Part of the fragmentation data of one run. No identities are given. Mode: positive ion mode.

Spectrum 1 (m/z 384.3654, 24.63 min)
[
(62.0600, 100)
(63.0614, 4)
(69.0674, 5)
(71.0846, 22)
(81.0690, 8)
(83.0861, 5)
(85.1018, 13)
(95.0881, 9)
(97.1011, 9)
(109.1038, 5)
(366.3706, 14)
(367.3582, 27)
(368.3501, 4)
]

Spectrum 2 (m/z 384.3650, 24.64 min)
[
(62.0604, 100)
(71.0849, 20)
(81.0709, 8)
(83.0863, 8)
(85.1004, 22)
(95.0868, 14)
(97.1008, 8)
(99.1179, 4)
(109.1013, 9)
(123.1152, 5)
(366.3734, 16)
(367.3585, 29)
(368.3703, 7)
]

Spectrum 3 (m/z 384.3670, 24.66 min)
[
(62.0601, 100)
(67.0515, 4)
(71.0853, 22)
(81.0693, 8)
(83.0854, 4)
(85.1009, 14)
(95.0863, 10)
(97.1008, 7)
(109.1009, 6)
(366.3728, 11)
(367.3619, 23)
(368.3604, 7)
]

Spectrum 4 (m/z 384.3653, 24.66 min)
[
(62.0604, 100)
(63.0636, 4)
(71.0850, 18)
(81.0699, 10)
(83.0845, 9)
(85.1008, 13)
(95.0849, 15)
(97.1001, 6)
(109.1012, 7)
(111.1176, 5)
(366.3761, 11)
(367.3593, 22)
(368.3603, 6)
]

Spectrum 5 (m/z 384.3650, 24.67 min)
[
(62.0601, 100)
(69.0673, 4)
(71.0853, 17)
(81.0690, 8)
(83.0863, 7)
(85.0998, 17)
(95.0852, 12)
(97.0998, 6)
(109.0998, 7)
(366.3713, 14)
(367.3591, 19)
(368.3660, 8)
]

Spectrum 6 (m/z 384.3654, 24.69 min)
[
(62.0596, 100)
(63.0609, 5)
(67.0526, 5)
(71.0852, 24)
(81.0689, 12)
(85.1014, 19)
(95.0859, 15)
(97.1026, 10)
(99.1188, 6)
(109.1007, 9)
(123.1146, 5)
(366.3681, 18)
(367.3574, 21)
(368.3683, 8)
]

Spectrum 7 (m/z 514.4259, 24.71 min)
[
(81.0683, 6)
(85.0648, 11)
(97.1030, 5)
(105.0693, 6)
(108.0868, 6)
(109.0978, 13)
(123.1161, 13)
(133.1018, 32)
(134.1125, 6)
(151.1123, 48)
(163.1470, 6)
(169.1233, 46)
(170.1329, 7)
(187.1328, 100)
(188.1346, 13)
(275.2739, 9)
(293.2866, 34)
(294.3062, 7)
(311.3314, 6)
(479.4266, 8)
]

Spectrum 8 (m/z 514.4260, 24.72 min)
[
(83.0876, 7)
(85.0617, 14)
(107.0866, 6)
(107.1099, 6)
(109.0971, 12)
(133.1014, 37)
(134.1109, 9)
(151.1109, 44)
(152.1171, 5)
(169.1243, 34)
(187.1334, 100)
(188.1341, 13)
(209.2084, 5)
(219.1979, 6)
(275.2675, 15)
(276.2790, 6)
(293.2818, 13)
(294.2806, 11)
(294.3430, 7)
(311.2917, 5)
(479.3947, 8)
]

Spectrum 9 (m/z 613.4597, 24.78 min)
[
(79.0538, 33)
(95.0923, 49)
(123.1173, 26)
(135.1278, 26)
(143.0783, 34)
(147.1239, 45)
(159.1165, 50)
(231.2039, 25)
(241.1807, 42)
(253.1798, 28)
(259.2023, 53)
(261.2255, 39)
(265.2010, 28)
(333.2490, 75)
(335.2587, 78)
(337.2896, 100)
(489.3789, 29)
(593.7771, 26)
(595.4768, 62)
(596.4673, 34)
]

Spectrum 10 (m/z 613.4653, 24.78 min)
[
(95.0866, 89)
(97.1032, 30)
(109.1033, 31)
(119.0857, 33)
(123.1152, 31)
(133.1014, 37)
(161.1341, 38)
(163.1403, 40)
(207.1632, 34)
(217.1972, 32)
(259.2092, 66)
(261.2137, 34)
(263.2438, 39)
(333.2440, 49)
(333.3645, 33)
(335.2618, 86)
(336.2561, 32)
(337.2756, 98)
(338.2710, 34)
(373.3567, 35)
(399.8668, 32)
(521.4380, 36)
(539.4293, 43)
(595.4764, 100)
(596.4243, 31)
(596.5172, 38)
]

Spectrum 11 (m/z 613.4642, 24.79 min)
[
(109.0997, 22)
(123.1193, 27)
(133.1048, 23)
(135.1151, 39)
(147.1149, 39)
(149.1274, 35)
(161.1310, 19)
(175.1422, 27)
(241.2056, 23)
(243.2099, 21)
(248.2374, 23)
(259.2016, 100)
(261.2211, 17)
(262.2187, 21)
(333.2448, 54)
(335.2621, 44)
(337.2774, 56)
(338.3143, 17)
(339.2950, 31)
(391.3292, 23)
(522.5093, 17)
(595.4664, 42)
]

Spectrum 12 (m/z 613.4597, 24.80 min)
[
(81.0708, 35)
(85.0653, 31)
(121.0997, 47)
(135.1176, 39)
(147.1185, 37)
(153.1388, 33)
(171.1161, 38)
(179.1730, 31)
(231.2087, 53)
(241.1973, 34)
(245.2251, 30)
(259.2051, 77)
(261.2230, 61)
(297.2464, 31)
(333.2469, 80)
(333.3035, 29)
(334.2416, 44)
(335.2539, 100)
(336.2619, 35)
(337.2649, 68)
(337.3684, 31)
(365.6676, 28)
(398.3060, 31)
(415.2257, 31)
(539.4505, 32)
(595.4838, 45)
(596.4706, 45)
(597.4593, 36)
]

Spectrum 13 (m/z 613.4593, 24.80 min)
[
(95.0821, 64)
(96.9879, 34)
(123.1202, 34)
(135.1165, 47)
(147.1083, 68)
(149.1338, 45)
(161.1435, 40)
(177.1601, 41)
(259.2066, 100)
(261.2553, 33)
(317.2411, 36)
(333.2521, 53)
(335.2483, 72)
(337.2749, 93)
(403.3104, 40)
(419.3376, 32)
(505.3987, 40)
(521.4165, 37)
(543.4096, 38)
(595.5014, 61)
(595.6202, 37)
(596.4866, 40)
]

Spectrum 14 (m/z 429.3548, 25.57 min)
[
(71.0845, 10)
(71.1048, 4)
(85.1006, 5)
(95.0871, 12)
(149.0968, 9)
(151.0744, 4)
(163.1128, 10)
(165.0906, 100)
(166.0947, 13)
(175.1069, 7)
(177.0896, 6)
(191.1065, 17)
(201.1275, 4)
(205.1225, 12)
(233.1513, 13)
(275.2003, 9)
(289.2133, 5)
(401.3440, 5)
(401.3998, 4)
]

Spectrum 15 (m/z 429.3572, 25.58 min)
[
(69.0694, 4)
(71.0881, 9)
(83.0874, 5)
(85.1019, 5)
(95.0889, 5)
(98.1014, 7)
(139.0723, 5)
(149.0945, 6)
(163.1152, 8)
(165.0908, 100)
(166.0951, 11)
(177.0875, 10)
(191.1071, 16)
(192.1090, 4)
(205.1200, 14)
(207.1425, 4)
(219.1444, 5)
(233.1498, 5)
]

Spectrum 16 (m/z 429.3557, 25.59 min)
[
(71.0843, 16)
(85.1009, 17)
(111.1166, 4)
(149.0966, 12)
(163.1144, 13)
(165.0909, 100)
(166.0966, 14)
(175.1073, 5)
(177.0923, 9)
(191.1077, 14)
(205.1236, 13)
(219.1397, 7)
(260.1794, 4)
(303.2226, 6)
]

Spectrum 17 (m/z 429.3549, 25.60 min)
[
(69.0689, 4)
(71.0849, 5)
(81.0690, 5)
(83.0854, 4)
(97.0988, 6)
(109.1106, 7)
(139.0969, 4)
(149.0994, 6)
(163.1112, 17)
(165.0915, 100)
(166.0937, 13)
(177.0882, 16)
(191.1057, 11)
(192.1319, 5)
(201.1294, 5)
(205.1219, 15)
(219.1350, 8)
(233.1495, 8)
]

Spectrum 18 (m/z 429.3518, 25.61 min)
[
(71.0851, 9)
(81.0732, 4)
(85.1051, 8)
(139.0708, 5)
(149.0989, 5)
(163.1140, 20)
(165.0910, 100)
(166.0981, 14)
(177.0889, 15)
(191.1047, 17)
(203.1450, 5)
(205.1252, 12)
(206.1217, 5)
(219.1358, 5)
(275.2007, 5)
]

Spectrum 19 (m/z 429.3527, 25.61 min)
[
(69.0674, 5)
(71.0853, 6)
(83.0837, 5)
(85.1017, 6)
(95.0855, 7)
(99.1132, 5)
(109.1035, 8)
(111.1295, 4)
(149.0932, 8)
(163.1150, 14)
(164.1185, 4)
(165.0921, 100)
(166.0946, 8)
(167.1019, 5)
(177.0945, 12)
(191.1078, 17)
(203.1412, 4)
(205.1285, 9)
(206.1295, 6)
(219.1417, 6)
(233.1506, 5)
(276.2064, 5)
(289.2197, 6)
(303.2367, 4)
]

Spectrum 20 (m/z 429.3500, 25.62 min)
[
(71.0895, 10)
(85.1005, 5)
(149.0969, 11)
(163.1075, 11)
(165.0912, 100)
(166.0934, 14)
(175.1149, 4)
(177.0915, 14)
(191.1047, 10)
(201.1299, 4)
(205.1242, 21)
(219.1362, 16)
(233.1528, 4)
(233.2029, 4)
(247.1672, 8)
(289.2069, 5)
(401.3551, 5)
]

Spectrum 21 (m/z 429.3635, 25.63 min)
[
(69.0704, 8)
(71.0861, 10)
(81.0705, 7)
(83.0881, 5)
(85.0995, 11)
(99.1147, 7)
(149.0938, 9)
(149.1262, 6)
(165.0921, 100)
(166.0916, 22)
(175.1125, 7)
(177.0909, 12)
(187.1230, 5)
(191.1040, 12)
(205.1253, 8)
(219.1501, 14)
(233.1494, 8)
(303.2280, 5)
(318.3083, 5)
(332.2543, 5)
]

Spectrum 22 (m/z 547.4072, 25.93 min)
[
(370.1865, 100)
]

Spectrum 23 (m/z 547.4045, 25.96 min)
[
(399.2169, 100)
]

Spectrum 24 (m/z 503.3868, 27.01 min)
[
(503.4047, 100)
]

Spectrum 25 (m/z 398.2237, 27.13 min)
[
(398.2416, 100)
]

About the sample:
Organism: Eremophila rugosa
Instrument: micrOTOF-Q II
This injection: setting: eremean; phylogenetic clade: h14; material: leaf extract
Data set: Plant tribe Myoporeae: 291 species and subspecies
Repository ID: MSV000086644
